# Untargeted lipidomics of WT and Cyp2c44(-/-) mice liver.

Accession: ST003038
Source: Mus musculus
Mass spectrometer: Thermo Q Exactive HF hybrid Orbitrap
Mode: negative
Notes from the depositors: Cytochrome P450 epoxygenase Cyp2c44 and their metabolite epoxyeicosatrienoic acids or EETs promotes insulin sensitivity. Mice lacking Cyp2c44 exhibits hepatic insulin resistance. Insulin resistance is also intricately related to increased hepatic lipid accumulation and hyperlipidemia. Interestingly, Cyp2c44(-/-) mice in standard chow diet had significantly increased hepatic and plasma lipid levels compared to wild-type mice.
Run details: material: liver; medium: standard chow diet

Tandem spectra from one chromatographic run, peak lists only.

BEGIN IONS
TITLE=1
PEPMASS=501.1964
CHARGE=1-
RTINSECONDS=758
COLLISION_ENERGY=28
112.9860 999
68.9950 306
217.2628 94
61.9882 80
300.9610 69
END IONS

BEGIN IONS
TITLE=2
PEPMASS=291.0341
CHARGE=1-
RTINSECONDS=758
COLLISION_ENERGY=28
112.9859 999
68.9949 296
214.3887 97
94.1448 47
59.0138 42
52.4252 35
86.8591 33
END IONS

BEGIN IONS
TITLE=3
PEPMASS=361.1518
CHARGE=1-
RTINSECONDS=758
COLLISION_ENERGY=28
112.9863 999
216.1988 884
99.0457 622
300.9584 609
270.0482 456
89.0249 438
332.6936 413
79.0544 404
193.0850 368
END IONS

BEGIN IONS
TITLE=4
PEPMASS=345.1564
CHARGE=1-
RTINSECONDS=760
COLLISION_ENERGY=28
345.1557 999
112.9854 462
87.0085 439
57.0346 252
68.9946 214
300.9749 178
55.9408 155
59.0138 149
200.7926 143
84.8720 142
END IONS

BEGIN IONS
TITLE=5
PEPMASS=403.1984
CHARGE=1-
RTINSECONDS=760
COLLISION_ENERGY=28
112.9860 999
403.1984 352
215.8729 284
68.9950 245
87.0087 227
61.9878 171
300.9546 169
372.8266 144
308.0576 142
280.7071 133
91.9748 121
END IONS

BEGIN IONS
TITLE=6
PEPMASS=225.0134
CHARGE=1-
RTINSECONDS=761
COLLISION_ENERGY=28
112.9859 999
68.9950 286
214.2239 65
207.1025 42
137.0975 39
87.0087 38
57.0348 37
181.0864 31
120.9105 31
END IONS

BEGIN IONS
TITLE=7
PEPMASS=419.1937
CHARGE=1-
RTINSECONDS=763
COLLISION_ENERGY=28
213.2647 999
300.9685 494
112.9862 484
61.9883 390
68.9951 363
113.0615 280
373.1844 261
99.0464 216
52.0110 195
212.0051 190
63.0061 186
73.8809 175
END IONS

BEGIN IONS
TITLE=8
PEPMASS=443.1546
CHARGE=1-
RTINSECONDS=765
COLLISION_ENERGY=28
112.9860 999
68.9948 308
300.9686 103
217.2498 88
83.9669 68
56.9846 60
187.0859 59
52.9549 55
123.9054 55
END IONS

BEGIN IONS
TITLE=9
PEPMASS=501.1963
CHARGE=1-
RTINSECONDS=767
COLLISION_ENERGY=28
112.9860 999
68.9949 366
300.9649 80
92.0703 50
END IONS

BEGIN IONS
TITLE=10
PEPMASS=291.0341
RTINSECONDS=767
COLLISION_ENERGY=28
112.9861 999
68.9949 249
217.2590 88
199.7881 51
227.0909 47
END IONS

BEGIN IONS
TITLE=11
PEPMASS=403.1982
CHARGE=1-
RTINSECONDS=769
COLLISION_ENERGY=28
112.9859 999
403.1971 660
68.9949 375
217.2626 314
143.0708 255
87.0090 250
300.9693 213
50.0353 169
305.9510 168
225.8284 144
END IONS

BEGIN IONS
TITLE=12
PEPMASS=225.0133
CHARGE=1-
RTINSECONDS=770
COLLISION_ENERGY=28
112.9860 999
68.9949 301
137.0976 46
163.1135 42
215.8742 42
179.0565 33
END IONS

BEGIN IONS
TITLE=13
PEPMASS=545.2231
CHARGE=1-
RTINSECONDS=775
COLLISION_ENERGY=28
112.9859 999
68.9951 421
213.7928 336
300.9651 247
100.9337 114
128.0818 109
150.0086 98
61.9883 93
87.0089 89
END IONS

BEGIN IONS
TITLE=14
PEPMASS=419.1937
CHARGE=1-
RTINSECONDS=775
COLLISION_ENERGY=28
112.9859 999
217.2542 921
61.9883 804
373.1815 689
57.0348 612
99.0454 602
300.9613 598
419.1913 553
87.0091 538
END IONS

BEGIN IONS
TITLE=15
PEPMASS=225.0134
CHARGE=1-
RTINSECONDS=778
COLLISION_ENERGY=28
112.9860 999
68.9949 321
213.9438 69
163.1131 49
87.0089 41
207.1016 39
179.0567 39
END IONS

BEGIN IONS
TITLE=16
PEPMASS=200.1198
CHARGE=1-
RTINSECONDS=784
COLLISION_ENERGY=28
200.1194 999
87.0089 113
116.9290 72
139.1129 70
170.0717 57
99.9261 42
156.1122 42
57.0346 32
59.0139 29
END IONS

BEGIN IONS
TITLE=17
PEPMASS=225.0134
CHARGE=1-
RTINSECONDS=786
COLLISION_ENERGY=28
112.9860 999
68.9949 327
137.0976 49
217.2502 35
179.0554 31
END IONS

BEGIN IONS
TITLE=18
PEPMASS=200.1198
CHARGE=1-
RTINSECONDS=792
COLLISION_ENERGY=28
200.1195 999
87.0088 95
139.1132 93
99.9258 67
116.9292 66
113.0605 41
59.0142 39
57.0348 30
183.1024 29
111.0816 29
156.1126 28
157.0865 27
END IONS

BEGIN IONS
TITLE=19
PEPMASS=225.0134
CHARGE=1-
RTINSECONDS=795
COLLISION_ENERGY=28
112.9860 999
68.9949 285
181.1233 45
217.2491 39
137.0976 35
END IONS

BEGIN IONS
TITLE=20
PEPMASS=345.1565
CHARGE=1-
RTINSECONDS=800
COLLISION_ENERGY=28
345.1549 999
112.9861 498
87.0088 388
300.9608 359
143.0715 207
57.0348 196
280.9837 191
159.0652 179
206.1560 173
112.0926 169
139.9591 166
204.2211 160
END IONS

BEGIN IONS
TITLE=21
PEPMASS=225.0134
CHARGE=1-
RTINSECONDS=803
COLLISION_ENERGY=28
112.9859 999
68.9949 254
END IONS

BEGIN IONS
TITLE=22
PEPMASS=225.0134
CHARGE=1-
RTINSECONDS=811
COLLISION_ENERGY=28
112.9860 999
68.9949 285
137.0975 41
215.8196 40
215.8397 38
END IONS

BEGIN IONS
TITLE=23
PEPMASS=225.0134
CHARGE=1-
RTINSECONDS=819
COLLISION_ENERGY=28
112.9860 999
68.9949 336
217.2422 42
207.1036 41
179.0562 36
87.0085 36
137.0980 33
57.0347 31
END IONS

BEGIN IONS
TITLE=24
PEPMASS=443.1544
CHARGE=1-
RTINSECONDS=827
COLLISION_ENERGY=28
112.9858 999
68.9950 396
214.8039 228
300.9737 133
87.0088 129
120.8902 94
293.2309 80
262.1833 79
413.8098 76
311.1115 76
END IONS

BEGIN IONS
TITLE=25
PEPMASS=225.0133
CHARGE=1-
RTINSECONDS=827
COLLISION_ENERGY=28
112.9859 999
68.9949 256
217.2424 33
END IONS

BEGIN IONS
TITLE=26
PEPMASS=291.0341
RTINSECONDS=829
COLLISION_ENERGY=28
112.9860 999
68.9949 299
217.2463 96
217.2662 65
188.1272 57
118.0576 55
59.9486 54
END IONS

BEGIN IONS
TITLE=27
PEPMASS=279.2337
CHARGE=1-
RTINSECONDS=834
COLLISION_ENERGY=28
279.2334 999
216.9276 16
END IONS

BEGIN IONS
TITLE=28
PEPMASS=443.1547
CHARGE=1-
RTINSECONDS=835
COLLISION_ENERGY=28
112.9860 999
68.9950 294
214.7921 131
214.8119 121
300.9729 108
87.0091 77
205.8312 62
175.1162 61
61.9883 61
150.8625 54
END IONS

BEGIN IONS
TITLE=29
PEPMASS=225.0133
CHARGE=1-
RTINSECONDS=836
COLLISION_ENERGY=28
112.9860 999
68.9949 317
END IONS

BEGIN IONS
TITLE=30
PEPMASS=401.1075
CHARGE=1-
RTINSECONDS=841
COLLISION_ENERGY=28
112.9860 999
68.9948 284
87.0092 87
217.2654 83
374.2748 75
139.1326 70
139.1450 65
END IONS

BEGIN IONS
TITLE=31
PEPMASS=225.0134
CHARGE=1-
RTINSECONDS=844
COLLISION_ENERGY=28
112.9860 999
68.9949 336
214.7919 37
214.8135 36
179.0564 35
137.0975 34
END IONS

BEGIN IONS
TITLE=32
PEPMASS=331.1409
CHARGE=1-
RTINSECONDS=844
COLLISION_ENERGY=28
112.9861 999
59.0141 596
87.0087 452
217.2637 332
113.0608 273
236.1816 269
73.0290 259
282.0625 256
217.2418 255
END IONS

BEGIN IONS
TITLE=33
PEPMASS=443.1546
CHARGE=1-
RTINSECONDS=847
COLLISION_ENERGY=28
112.9860 999
68.9949 385
215.8333 160
306.0596 94
68.9243 87
85.8917 87
102.9563 86
87.0089 83
134.0194 74
END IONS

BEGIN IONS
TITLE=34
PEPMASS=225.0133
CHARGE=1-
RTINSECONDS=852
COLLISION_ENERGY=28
112.9860 999
68.9949 315
217.2471 31
END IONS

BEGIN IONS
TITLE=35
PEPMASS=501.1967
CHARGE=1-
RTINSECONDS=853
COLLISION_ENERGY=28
112.9859 999
68.9950 383
217.2585 109
149.1298 62
479.4103 62
END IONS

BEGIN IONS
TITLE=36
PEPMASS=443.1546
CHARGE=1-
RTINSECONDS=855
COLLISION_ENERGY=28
112.9860 999
68.9947 358
300.9740 128
87.0088 97
184.9648 72
163.9830 71
100.8548 67
52.0139 65
END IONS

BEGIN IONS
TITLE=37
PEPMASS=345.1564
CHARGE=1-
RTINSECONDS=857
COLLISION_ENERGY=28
345.1548 999
87.0089 517
112.9858 386
280.9860 235
57.0349 219
97.0663 216
END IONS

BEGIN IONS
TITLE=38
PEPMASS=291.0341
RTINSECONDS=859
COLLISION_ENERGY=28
112.9860 999
68.9950 353
217.2599 89
291.0365 59
271.7231 46
END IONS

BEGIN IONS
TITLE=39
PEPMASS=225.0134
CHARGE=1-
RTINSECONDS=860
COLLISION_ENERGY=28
112.9860 999
68.9949 288
END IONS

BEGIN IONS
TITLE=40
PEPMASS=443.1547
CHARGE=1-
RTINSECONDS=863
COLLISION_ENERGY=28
112.9860 999
68.9947 302
300.9663 129
102.9567 83
65.9028 76
113.0613 69
END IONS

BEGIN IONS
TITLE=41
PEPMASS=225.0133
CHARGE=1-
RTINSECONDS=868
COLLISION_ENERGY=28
112.9860 999
68.9949 326
END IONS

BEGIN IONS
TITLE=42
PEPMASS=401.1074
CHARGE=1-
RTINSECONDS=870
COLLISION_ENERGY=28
112.9860 999
68.9949 376
254.8160 84
83.0254 67
END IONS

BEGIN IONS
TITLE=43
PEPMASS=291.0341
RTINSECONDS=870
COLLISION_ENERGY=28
112.9860 999
68.9949 261
217.2639 52
115.8423 48
59.0141 46
50.9705 45
54.0754 44
END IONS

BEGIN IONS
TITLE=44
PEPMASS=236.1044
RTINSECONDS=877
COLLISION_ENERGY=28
105.0460 999
146.9390 371
103.9206 285
163.0881 259
106.9444 238
218.0091 227
87.9255 216
101.9417 196
145.9303 145
120.0580 119
END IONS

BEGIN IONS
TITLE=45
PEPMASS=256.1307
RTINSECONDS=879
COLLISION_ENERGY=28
125.0724 999
217.2453 569
59.0139 456
217.2656 417
57.0347 361
254.3035 344
END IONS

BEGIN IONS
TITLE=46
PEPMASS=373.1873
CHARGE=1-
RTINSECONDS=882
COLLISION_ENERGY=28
300.9477 999
300.9873 770
327.2273 662
206.9779 358
120.9029 356
59.0141 354
END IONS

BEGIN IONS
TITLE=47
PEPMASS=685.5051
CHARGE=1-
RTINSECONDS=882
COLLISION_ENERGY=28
216.6367 999
415.5655 544
617.3893 513
52.8334 511
152.2787 491
176.5966 490
56.1893 480
69.8555 458
END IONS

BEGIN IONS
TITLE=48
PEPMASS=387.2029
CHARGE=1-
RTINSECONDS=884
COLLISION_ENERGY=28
214.8615 999
387.2026 657
73.8926 512
92.9846 484
293.7227 464
166.8635 436
152.1098 430
94.1237 410
END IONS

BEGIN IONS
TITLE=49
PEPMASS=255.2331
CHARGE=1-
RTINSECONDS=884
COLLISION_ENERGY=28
255.2331 999
216.8011 6
END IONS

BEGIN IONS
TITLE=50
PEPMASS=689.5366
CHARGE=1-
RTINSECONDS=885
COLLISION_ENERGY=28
216.0725 999
509.2231 544
308.1754 476
256.7690 473
126.1099 469
67.0380 448
228.9879 420
END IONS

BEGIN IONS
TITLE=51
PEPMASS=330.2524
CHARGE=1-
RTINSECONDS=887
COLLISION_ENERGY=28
330.2524 999
284.2675 181
215.1564 164
286.2622 137
59.0139 90
300.9807 69
221.1210 61
60.9406 57
87.0084 56
313.2409 56
165.1390 53
67.0906 51
END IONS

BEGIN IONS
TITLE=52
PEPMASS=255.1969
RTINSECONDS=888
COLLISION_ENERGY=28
255.2331 999
255.1983 77
255.1667 14
255.3156 7
END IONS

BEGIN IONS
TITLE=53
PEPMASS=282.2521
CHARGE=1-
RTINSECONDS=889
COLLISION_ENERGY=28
282.2525 999
281.2485 14
282.1783 7
END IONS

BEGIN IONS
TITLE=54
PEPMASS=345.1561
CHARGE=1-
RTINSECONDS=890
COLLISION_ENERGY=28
87.0087 999
299.1503 953
202.9292 847
345.1526 777
99.0458 692
86.8771 639
97.0661 636
66.9969 569
156.8865 563
END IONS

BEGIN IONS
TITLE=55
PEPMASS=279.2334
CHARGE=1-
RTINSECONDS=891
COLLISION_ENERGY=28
279.2334 999
69.8068 10
END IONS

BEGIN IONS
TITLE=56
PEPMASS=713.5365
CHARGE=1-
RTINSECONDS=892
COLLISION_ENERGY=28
94.9679 999
493.0960 992
94.9601 990
83.9505 988
89.0522 985
134.0775 979
END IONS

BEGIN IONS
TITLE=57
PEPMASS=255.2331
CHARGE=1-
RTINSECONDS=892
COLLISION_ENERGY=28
255.2332 999
214.2424 11
END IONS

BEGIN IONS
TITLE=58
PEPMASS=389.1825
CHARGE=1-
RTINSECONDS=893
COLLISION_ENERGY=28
174.9565 999
216.5364 861
300.9738 782
216.5169 772
166.7093 616
56.5211 567
156.6065 563
160.6648 544
138.8248 502
END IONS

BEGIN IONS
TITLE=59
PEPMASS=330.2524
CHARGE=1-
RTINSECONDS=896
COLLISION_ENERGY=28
330.2527 999
284.2676 152
214.7898 104
286.2625 75
59.0141 65
300.9785 47
214.7678 42
END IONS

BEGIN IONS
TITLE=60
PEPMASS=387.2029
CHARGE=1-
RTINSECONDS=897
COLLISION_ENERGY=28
387.2026 999
215.7531 821
300.9501 590
300.9827 514
94.1306 509
215.7745 409
344.3545 406
156.0249 394
END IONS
